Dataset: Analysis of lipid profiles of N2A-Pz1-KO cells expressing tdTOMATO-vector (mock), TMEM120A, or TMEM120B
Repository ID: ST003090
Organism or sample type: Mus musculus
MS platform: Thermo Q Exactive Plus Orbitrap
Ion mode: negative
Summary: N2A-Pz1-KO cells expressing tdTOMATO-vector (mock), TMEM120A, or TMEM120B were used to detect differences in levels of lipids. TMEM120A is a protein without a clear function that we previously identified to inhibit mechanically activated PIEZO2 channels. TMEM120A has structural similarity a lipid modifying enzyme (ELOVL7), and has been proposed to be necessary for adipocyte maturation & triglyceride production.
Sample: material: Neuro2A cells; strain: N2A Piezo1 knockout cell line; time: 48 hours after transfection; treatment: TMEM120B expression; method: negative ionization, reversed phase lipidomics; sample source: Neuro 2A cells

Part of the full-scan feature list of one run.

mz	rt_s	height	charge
252.205	617	9.5e4	-
1105.745	617	9.2e4	1
558.333	617	8.5e4	1
632.393	617	6.8e4	-
414.294	617	6.7e4	-
447.333	617	6.6e4	-
910.392	617	6.5e4	1
265.048	617	5.5e4	-
650.365	618	6.5e4	1
724.441	618	1.1e5	1
382.296	618	1.0e5	1
569.366	619	7.6e4	-
304.052	619	5.7e4	-
732.369	619	4.8e4	-
433.317	619	1.2e5	1
817.452	619	6.0e4	1
391.251	619	5.6e4	1
276.205	619	4.9e4	-
610.373	619	4.7e4	1
495.309	622	6.1e4	-
285.243	622	5.0e4	-
564.344	623	7.4e4	-
233.045	623	5.4e4	-
741.476	623	5.2e4	-
692.452	623	7.0e4	1
1029.692	624	8.8e4	1
444.315	624	4.8e4	-
226.058	625	1.7e5	-
299.259	625	1.6e5	-
578.346	625	1.4e5	1
740.473	625	1.2e5	-
1003.676	625	4.6e4	1
604.362	625	7.1e4	-
296.008	625	5.8e4	-
452.315	625	5.0e4	-
836.494	625	4.6e4	-
342.247	626	3.2e5	-
482.316	626	2.3e5	1
610.400	626	2.1e5	-
612.328	626	1.1e5	1
384.312	626	9.3e4	-
987.646	626	4.7e4	-
644.316	626	1.3e5	1
313.238	627	1.5e5	-
690.398	627	2.5e5	1
220.027	627	2.5e5	1
332.230	627	2.2e5	1
463.306	627	1.4e5	-
518.325	627	1.2e5	-
287.223	627	6.7e4	-
611.402	627	4.6e4	-
387.004	627	4.5e4	-
261.042	628	3.7e5	-
289.219	628	3.1e5	1
260.045	628	1.3e5	-
433.332	628	8.5e4	-
239.034	628	8.2e4	-
343.250	628	7.9e4	-
464.331	628	6.6e4	-
854.406	628	4.6e4	-
323.189	628	1.1e5	-
726.319	628	6.2e4	1
1055.706	628	4.6e4	1
288.223	629	8.9e4	-
463.328	629	2.5e5	-
391.208	629	1.7e5	1
310.208	629	9.9e4	-
403.306	629	7.6e4	1
233.045	629	5.5e4	-
772.402	630	9.9e4	-
618.378	631	8.0e4	-
215.129	631	6.6e4	-
555.214	631	6.2e4	-
210.987	631	5.7e4	-
457.317	631	5.5e4	-
439.283	631	4.9e4	-
523.385	631	1.8e5	-
360.224	631	7.6e4	-
279.224	632	1.3e5	-
473.211	632	8.9e4	-
361.257	632	5.0e4	-
227.092	632	4.9e4	-
406.245	633	7.5e4	1
434.261	633	5.7e4	-
382.245	633	1.9e5	-
524.388	633	5.9e4	-
834.339	634	6.3e4	-
652.419	634	5.1e4	-
574.313	634	4.8e4	-
313.078	634	4.7e4	-
383.242	634	3.8e5	1
359.220	634	3.0e5	-
217.003	634	2.5e5	-
407.242	634	1.5e5	-
339.235	634	1.2e5	-
365.246	634	1.1e5	-
383.220	634	9.5e4	-
1013.661	635	9.6e4	-
670.331	635	3.1e5	-
435.258	635	9.9e4	1
766.490	635	5.8e4	-
591.303	635	5.6e4	-
753.341	635	5.5e4	-
441.223	636	9.9e4	-
373.205	636	7.8e4	-
780.505	636	3.4e5	1
564.284	636	6.5e4	-
233.045	636	5.4e4	-
1014.664	636	5.4e4	-
373.307	637	2.9e5	1
382.296	637	7.8e4	-
590.334	637	6.5e4	-
650.344	637	5.3e4	1
752.337	637	1.4e5	-
671.334	638	1.2e5	-
509.333	638	8.3e4	-
311.205	638	2.2e5	-
556.341	638	2.1e5	1
265.217	639	1.1e5	1
255.224	639	7.7e4	-
489.343	639	5.8e4	-
1035.642	640	5.1e4	-
312.208	640	4.6e4	-
368.263	641	4.7e4	-
449.249	641	4.8e4	-
596.393	642	1.0e5	-
651.405	642	1.1e5	-
554.383	642	8.1e4	-
218.034	642	4.7e4	-
217.003	643	2.6e5	-
634.409	643	1.6e5	-
732.405	643	1.1e5	-
630.414	643	4.8e4	-
827.494	643	4.7e4	1
307.041	644	9.7e4	-
624.388	644	8.4e4	1
642.435	644	3.4e5	1
650.401	644	2.7e5	-
439.306	644	2.1e5	1
678.437	645	8.8e4	1
768.506	645	6.4e4	-
635.412	646	6.6e4	-
581.229	647	8.0e4	1
752.475	647	7.1e4	-
233.045	647	4.8e4	-
314.238	647	1.4e5	-
423.354	647	1.2e5	-
391.262	647	9.1e4	1
338.195	647	8.2e4	-
429.338	647	4.9e4	-
464.315	648	2.7e5	1
349.205	648	2.3e5	1
499.226	648	1.5e5	1
413.252	648	1.2e5	1
233.030	648	9.2e4	-
367.249	648	6.2e4	-
507.442	648	5.2e4	1
401.290	648	4.9e4	-
321.205	648	4.6e4	-
417.223	648	2.8e5	1
397.236	648	6.0e4	-
412.256	648	5.2e4	-
299.259	649	2.0e5	1
425.304	649	1.6e5	-
389.231	649	1.1e5	-
435.333	649	1.0e5	-
643.552	649	7.5e4	1
511.364	649	6.5e4	-
427.301	649	5.8e4	-
467.300	649	5.5e4	-
369.245	649	1.4e5	1
336.224	650	2.0e5	-
534.347	650	9.6e4	-
389.327	650	7.9e4	-
393.212	650	5.9e4	-
311.176	650	4.8e4	-
264.034	650	7.7e4	-
547.307	650	5.2e4	-
466.308	651	3.4e5	1
549.336	651	6.1e4	-
696.348	651	5.9e4	1
614.344	651	1.6e5	1
399.323	651	7.6e4	-
486.453	651	6.1e4	1
427.354	651	6.0e4	-
740.509	652	1.5e5	-
221.024	653	1.9e5	-
548.333	653	1.6e5	-
449.042	653	7.3e4	-
594.414	653	5.2e4	-
373.010	654	1.0e5	-
741.512	654	6.2e4	-
630.337	654	5.5e4	-
285.036	655	1.6e5	1
346.245	656	7.8e4	-
243.224	656	5.9e4	-
487.226	656	4.7e4	1
387.026	657	3.3e5	-
291.007	657	1.2e5	-
405.223	657	8.7e4	1
